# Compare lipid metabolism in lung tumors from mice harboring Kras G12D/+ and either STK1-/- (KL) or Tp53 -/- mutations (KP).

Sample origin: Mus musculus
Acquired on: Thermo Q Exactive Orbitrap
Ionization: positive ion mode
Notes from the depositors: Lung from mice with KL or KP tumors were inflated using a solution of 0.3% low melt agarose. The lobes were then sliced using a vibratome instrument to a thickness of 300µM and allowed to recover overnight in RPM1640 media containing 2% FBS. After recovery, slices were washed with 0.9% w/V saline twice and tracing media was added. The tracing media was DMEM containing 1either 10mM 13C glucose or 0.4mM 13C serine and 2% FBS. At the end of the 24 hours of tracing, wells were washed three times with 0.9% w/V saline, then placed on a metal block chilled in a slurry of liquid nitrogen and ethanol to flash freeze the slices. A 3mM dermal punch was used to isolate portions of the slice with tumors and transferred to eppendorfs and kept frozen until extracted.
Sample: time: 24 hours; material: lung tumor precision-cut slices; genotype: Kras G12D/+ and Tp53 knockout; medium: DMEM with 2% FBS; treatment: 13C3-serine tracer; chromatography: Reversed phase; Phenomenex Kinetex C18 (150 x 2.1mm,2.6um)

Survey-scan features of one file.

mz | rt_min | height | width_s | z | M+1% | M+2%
813.685 | 14.17 | 5.2e6 | 26 | 1 | 63 | -
880.678 | 14.17 | 9.2e5 | 7 | - | - | -
636.629 | 14.17 | 8.6e5 | 6 | - | - | -
808.622 | 14.18 | 1.3e6 | 6 | 1 | 42 | -
1006.853 | 14.18 | 7.4e5 | 17 | 1 | 59 | -
934.813 | 14.18 | 6.9e5 | 27 | - | - | -
1004.790 | 14.19 | 1.5e6 | 6 | 1 | 76 | -
632.561 | 14.19 | 8.2e5 | 6 | - | - | -
633.565 | 14.19 | 6.7e5 | 5 | - | - | -
863.698 | 14.20 | 4.1e6 | 7 | 1 | 50 | 20
910.813 | 14.20 | 1.3e6 | 18 | 1 | 70 | -
1244.220 | 14.20 | 9.6e5 | 4 | 1 | 72 | 65
826.668 | 14.20 | 7.7e5 | 9 | - | - | -
881.682 | 14.20 | 7.3e5 | 6 | - | - | -
1266.202 | 14.20 | 6.8e5 | 3 | 1 | 108 | -
644.595 | 14.21 | 5.0e6 | 5 | 1 | 37 | 20
665.591 | 14.21 | 3.5e6 | 7 | - | - | -
647.561 | 14.21 | 1.7e6 | 7 | 1 | 59 | -
586.592 | 14.21 | 1.5e6 | 4 | 1 | 51 | -
845.728 | 14.21 | 9.7e5 | 8 | - | - | -
580.603 | 14.21 | 8.2e5 | 4 | - | - | -
664.588 | 14.23 | 7.9e6 | 7 | - | - | -
906.260 | 14.23 | 2.2e6 | 6 | 1 | 87 | -
1270.236 | 14.23 | 1.6e6 | 5 | 1 | 82 | -
666.596 | 14.23 | 1.1e6 | 5 | - | - | -
909.258 | 14.23 | 9.2e5 | 5 | 1 | 36 | -
876.660 | 14.23 | 7.2e5 | 10 | - | - | -
1292.219 | 14.24 | 1.3e6 | 5 | 1 | 106 | 59
1325.278 | 14.25 | 1.6e6 | 4 | 1 | 96 | 46
834.637 | 14.25 | 7.2e5 | 9 | - | - | -
575.502 | 14.26 | 3.1e6 | 6 | - | - | -
677.655 | 14.26 | 2.8e6 | 5 | 1 | 42 | -
636.656 | 14.26 | 2.5e6 | 6 | - | - | -
1004.847 | 14.26 | 1.9e6 | 32 | 1 | 69 | -
1303.296 | 14.26 | 1.7e6 | 5 | 1 | 106 | 60
828.685 | 14.26 | 1.6e6 | 17 | - | - | -
943.716 | 14.26 | 1.5e6 | 15 | - | - | -
876.684 | 14.26 | 1.0e6 | 6 | - | - | -
1504.368 | 14.26 | 8.5e5 | 3 | - | - | -
856.680 | 14.26 | 7.5e5 | 10 | - | - | -
